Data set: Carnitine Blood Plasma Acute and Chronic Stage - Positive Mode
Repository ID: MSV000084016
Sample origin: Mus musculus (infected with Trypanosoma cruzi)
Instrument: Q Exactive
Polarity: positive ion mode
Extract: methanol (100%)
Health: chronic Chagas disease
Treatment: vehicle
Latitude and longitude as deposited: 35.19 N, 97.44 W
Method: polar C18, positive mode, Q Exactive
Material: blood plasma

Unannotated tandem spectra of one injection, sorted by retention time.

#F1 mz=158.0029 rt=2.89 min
74.024   3, 78.998   24, 97.008   65, 102.092   3, 106.992   64, 112.076   4, 113.060   2, 120.024   3, 125.003   100, 130.008   5, 148.018   5, 158.003   3

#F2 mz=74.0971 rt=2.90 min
56.050   19, 57.034   7, 57.071   13, 74.097   100

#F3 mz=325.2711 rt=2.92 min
53.904   2, 55.935   3, 57.071   2, 92.878   2, 140.087   2, 148.007   2, 163.954   2, 181.016   3, 212.052   3, 261.901   3, 279.020   21, 301.895   6, 301.999   5, 325.271   100

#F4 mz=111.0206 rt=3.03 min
56.965   3, 78.999   4, 88.005   100, 97.010   57, 106.015   3

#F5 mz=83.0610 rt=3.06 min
55.055   69, 55.931   4, 71.030   27, 72.029   8, 76.074   5, 80.035   7, 83.061   100

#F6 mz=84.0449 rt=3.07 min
56.050   18, 84.045   100

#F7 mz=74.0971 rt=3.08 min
56.050   19, 57.034   7, 57.071   13, 69.565   2, 74.097   100

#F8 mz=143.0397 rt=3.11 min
55.055   3, 60.987   5, 69.034   4, 78.998   12, 97.008   31, 97.028   3, 97.065   4, 102.013   9, 118.967   4, 120.024   100, 125.024   7, 138.034   11

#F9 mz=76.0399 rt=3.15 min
58.030   29, 58.066   16, 76.040   100

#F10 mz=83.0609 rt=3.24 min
55.055   21, 66.061   4, 71.030   21, 81.034   4, 83.061   100

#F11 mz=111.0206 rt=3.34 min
56.966   2, 78.999   4, 87.004   2, 88.005   100, 97.010   54, 106.015   4

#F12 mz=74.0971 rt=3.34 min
56.050   17, 57.034   7, 57.071   12, 74.097   100

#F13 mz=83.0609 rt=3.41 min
55.055   25, 69.917   44, 71.030   10, 83.061   100

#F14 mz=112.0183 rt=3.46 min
70.066   2, 70.958   2, 77.013   2, 79.997   3, 84.081   2, 88.005   5, 89.002   100, 97.010   4, 98.008   54, 107.013   3

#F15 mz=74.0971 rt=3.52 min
56.050   18, 57.034   6, 57.071   12, 74.097   100

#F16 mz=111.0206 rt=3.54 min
78.999   4, 88.005   100, 97.010   58, 98.962   2, 106.015   4

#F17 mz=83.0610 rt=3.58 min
50.012   5, 55.019   5, 55.055   14, 72.943   7, 83.061   100

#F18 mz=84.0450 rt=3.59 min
56.050   18, 84.045   100

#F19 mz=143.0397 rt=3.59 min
55.055   5, 60.987   7, 69.034   5, 78.998   14, 97.008   31, 97.028   3, 97.065   5, 102.013   13, 118.968   11, 120.024   100, 125.023   8, 138.034   13

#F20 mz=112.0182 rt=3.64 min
79.997   4, 84.081   2, 88.005   6, 89.002   100, 97.010   3, 98.008   58, 107.013   3

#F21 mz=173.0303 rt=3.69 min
71.930   3, 72.938   5, 80.993   4, 89.940   6, 90.904   5, 90.941   3, 90.948   6, 97.008   4, 99.004   31, 104.009   6, 107.951   9, 108.951   4, 113.964   3, 122.019   100, 125.961   5, 126.962   2, 130.967   8, 131.930   3, 131.968   9, 132.004   40, 145.035   6, 148.977   9, 149.941   5, 149.961   5, 149.979   11, 150.014   94, 173.030   8

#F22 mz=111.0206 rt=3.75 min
78.999   3, 88.005   100, 97.010   56, 106.015   3

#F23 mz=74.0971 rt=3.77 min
56.050   17, 57.034   7, 57.071   13, 74.097   100

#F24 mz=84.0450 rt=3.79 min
56.050   19, 84.045   100

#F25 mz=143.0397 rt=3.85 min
55.055   3, 60.987   6, 69.034   7, 69.896   5, 78.998   13, 97.008   32, 97.029   4, 97.065   4, 102.013   9, 118.967   17, 119.968   2, 120.024   100, 125.023   5, 138.034   20

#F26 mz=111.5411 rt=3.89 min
56.966   2, 57.936   3, 79.000   4, 79.997   2, 88.005   91, 89.002   100, 97.010   41, 98.008   57, 100.014   4, 106.015   3, 107.013   3

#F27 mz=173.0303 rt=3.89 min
67.055   2, 71.930   4, 72.938   6, 80.993   5, 89.940   8, 90.904   4, 90.941   3, 90.948   6, 97.008   4, 99.004   29, 104.009   5, 107.951   9, 108.951   4, 109.101   2, 122.019   100, 125.961   6, 126.961   3, 130.967   10, 131.930   3, 131.969   11, 132.004   37, 145.035   7, 148.977   12, 149.941   5, 149.961   4, 149.979   13, 150.014   96, 173.030   10

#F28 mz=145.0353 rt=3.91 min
60.987   4, 62.930   5, 78.998   6, 97.008   10, 99.044   2, 104.009   3, 121.966   11, 122.019   100, 140.030   2, 145.035   8

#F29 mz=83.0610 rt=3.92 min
53.923   6, 55.055   13, 56.005   5, 83.061   100

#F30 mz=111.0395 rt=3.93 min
79.000   3, 88.005   100, 97.010   57, 106.015   4
